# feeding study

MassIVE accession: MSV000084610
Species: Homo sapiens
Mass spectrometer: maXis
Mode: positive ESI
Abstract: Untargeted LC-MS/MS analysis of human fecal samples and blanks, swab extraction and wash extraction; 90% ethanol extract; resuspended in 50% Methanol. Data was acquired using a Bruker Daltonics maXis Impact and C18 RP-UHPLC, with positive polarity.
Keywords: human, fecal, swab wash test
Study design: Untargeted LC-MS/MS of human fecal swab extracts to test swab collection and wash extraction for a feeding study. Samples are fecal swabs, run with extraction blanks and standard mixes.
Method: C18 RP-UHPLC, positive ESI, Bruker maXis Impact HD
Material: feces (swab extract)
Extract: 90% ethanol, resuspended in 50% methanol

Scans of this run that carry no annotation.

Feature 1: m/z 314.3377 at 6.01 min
m/z (Th),height
95.0850,18
105.0331,14
133.0645,18
139.0065,18
149.0593,18
156.1728,33
163.1091,13
174.1806,63
179.0670,48
186.2198,136
187.2224,14
219.0993,12
312.3197,61
314.3378,1000

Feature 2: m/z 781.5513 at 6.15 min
m/z (Th),height
145.0998,47
215.1781,33
309.2542,612
310.2570,155
337.2483,199
338.2531,70
355.2587,827
356.2621,243
357.2674,35
373.2693,1000
374.2728,277
375.2755,39
391.2798,359
392.2819,107

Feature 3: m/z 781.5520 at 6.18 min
m/z (Th),height
309.2541,521
310.2565,166
325.2490,348
326.2512,144
337.2478,169
353.2427,153
355.2585,857
356.2614,207
371.2535,777
372.2583,503
373.2686,1000
374.2724,248
389.2637,145
391.2792,449

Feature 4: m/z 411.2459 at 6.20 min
m/z (Th),height
93.0687,15
95.0475,12
99.0442,12
105.0697,13
119.0846,11
121.1005,12
123.0786,12
145.0992,16
147.1162,13
209.0745,12
309.2578,11
310.2582,17
356.2613,17
411.2456,1000

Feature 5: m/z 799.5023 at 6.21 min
m/z (Th),height
123.0401,46
137.0551,39
195.0968,42
209.0782,35
267.1195,34
355.2644,32
371.2552,88
373.2701,47
389.2643,40
391.2770,41
411.2463,1000
412.2512,245
413.2616,328
414.2667,57

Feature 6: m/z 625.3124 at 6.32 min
m/z (Th),height
209.0756,25
393.9646,30
455.9847,24
475.9876,22
477.9861,51
539.9983,136
541.0032,21
558.0085,35
622.0230,1000
623.0269,302
625.3134,34

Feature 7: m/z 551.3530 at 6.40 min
m/z (Th),height
121.0992,120
123.0410,129
123.0795,219
136.1107,509
169.0840,134
180.1011,1000
181.0823,144
193.0801,107
209.0763,102
237.1073,206
259.1776,360
337.1006,348
426.2738,101
549.3719,172

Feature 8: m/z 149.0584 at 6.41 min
m/z (Th),height
77.0385,282
81.0342,26
95.0481,117
105.0332,1000
106.0362,60
149.0581,146

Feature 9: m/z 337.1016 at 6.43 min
m/z (Th),height
77.0388,19
105.0331,152
106.0350,33
123.0797,19
149.0589,99
150.0615,47
160.9883,58
161.9928,15
179.0004,50
180.0029,14
197.0104,56
215.0217,34
321.2544,34
337.1015,1000

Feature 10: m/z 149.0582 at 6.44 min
m/z (Th),height
77.0384,321
78.0417,20
81.0339,20
95.0486,131
105.0331,1000
106.0360,89
149.0581,143

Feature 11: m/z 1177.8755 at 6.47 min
m/z (Th),height
339.2662,60
357.2762,1000
358.2795,257
359.2831,35
373.2715,23
375.2867,153
376.2888,44
785.5843,96
786.5886,56

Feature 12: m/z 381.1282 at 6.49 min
m/z (Th),height
97.0620,96
109.0635,85
109.1002,80
119.0829,95
121.1025,92
123.0414,78
123.0789,132
137.0967,84
149.0585,111
151.0708,71
159.1131,74
161.0942,72
209.0737,97
381.1278,1000

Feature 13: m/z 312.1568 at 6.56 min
m/z (Th),height
105.0328,534
112.0745,24
123.0795,27
131.0481,54
141.0690,209
149.0588,1000
150.0617,53
169.0637,332
170.0664,33
197.0592,71
199.0746,66
227.0687,120

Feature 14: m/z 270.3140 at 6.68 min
m/z (Th),height
85.1015,10
95.0852,13
102.1283,29
111.0438,15
119.0839,17
121.0992,12
123.0796,16
135.0818,8
175.0297,9
184.2050,34
186.2210,291
187.2258,38
195.1032,11
270.3142,1000

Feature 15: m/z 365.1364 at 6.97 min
m/z (Th),height
93.0702,47
95.0852,56
107.0865,60
109.1029,58
123.0424,74
123.0795,86
125.0945,47
157.0130,45
207.0620,47
209.0777,69
237.1054,61
307.1484,45
363.1776,92
365.1344,1000

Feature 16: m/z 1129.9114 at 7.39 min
m/z (Th),height
149.1339,26
163.1497,28
169.1240,27
177.1658,26
195.1399,33
223.1714,27
249.1876,29
263.2027,30
323.2767,49
341.2875,148
342.2912,36
359.2981,1000
360.3017,271
361.3044,33

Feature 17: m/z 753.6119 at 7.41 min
m/z (Th),height
135.1187,111
149.1346,165
163.1501,114
177.1656,75
195.1396,129
209.1560,72
249.1879,92
263.2043,87
323.2774,134
341.2885,165
359.2990,1000
360.3026,292
749.9575,170
750.4609,129

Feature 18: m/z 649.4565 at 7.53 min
m/z (Th),height
123.0423,22
123.0809,31
133.0859,22
137.0582,34
181.0867,23
195.1015,35
197.0816,27
209.0807,35
223.0971,21
237.1116,23
247.2076,31
291.2354,22
647.3525,27
649.4567,1000

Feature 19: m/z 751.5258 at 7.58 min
m/z (Th),height
123.0432,20
123.0823,10
133.0876,11
137.0587,14
195.1021,14
209.0791,20
211.0939,13
255.1212,9
323.1483,9
357.2826,9
415.1919,10
749.5098,18
749.9540,9
751.5251,1000

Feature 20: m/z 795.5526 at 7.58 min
m/z (Th),height
123.0433,17
133.0875,12
155.0128,11
181.0850,14
195.1017,12
197.0792,9
209.0806,10
211.0963,10
255.1261,12
341.1617,9
792.6003,9
793.4303,9
793.4922,10
795.5523,1000

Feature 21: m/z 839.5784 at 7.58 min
m/z (Th),height
123.0435,14
123.0813,11
177.1133,9
193.0838,10
197.0798,17
209.0813,9
221.1166,10
237.1119,10
253.1087,7
357.2370,12
415.1992,7
639.4919,10
836.6285,9
839.5790,1000

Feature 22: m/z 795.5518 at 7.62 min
m/z (Th),height
133.0887,5
177.1159,6
792.6009,7
795.5517,1000

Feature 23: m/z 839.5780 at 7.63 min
m/z (Th),height
89.0606,6
123.0427,9
133.0870,18
134.0899,6
137.0581,5
177.1119,8
181.0855,6
209.0831,5
836.6338,5
837.5599,6
839.5789,1000

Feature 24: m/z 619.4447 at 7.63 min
m/z (Th),height
393.9754,10
455.9908,6
475.9993,8
477.9933,14
540.0121,33
558.0206,8
617.4268,9
619.4455,1000

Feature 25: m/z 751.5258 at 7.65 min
m/z (Th),height
133.0876,6
751.5257,1000

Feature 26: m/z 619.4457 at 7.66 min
m/z (Th),height
477.9960,7
540.0123,19
558.0214,6
619.4455,1000

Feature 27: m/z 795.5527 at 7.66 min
m/z (Th),height
133.0875,10
177.1138,8
792.5970,7
795.5522,1000

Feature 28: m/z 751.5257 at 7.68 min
m/z (Th),height
133.0872,7
748.5771,5
751.5258,1000

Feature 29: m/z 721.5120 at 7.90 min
m/z (Th),height
123.0440,19
137.0590,25
153.0925,17
181.0867,16
197.0800,17
209.0802,31
237.1110,20
255.1220,18
329.1605,21
356.2885,16
445.2339,18
719.3812,16
719.4466,16
721.5130,1000

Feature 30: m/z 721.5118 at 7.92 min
m/z (Th),height
101.0602,18
123.0416,41
123.0807,21
181.0864,22
193.0858,27
197.0808,29
209.0788,21
251.1276,28
255.1214,36
329.1574,36
341.1610,24
403.1985,20
719.3920,21
721.5123,1000
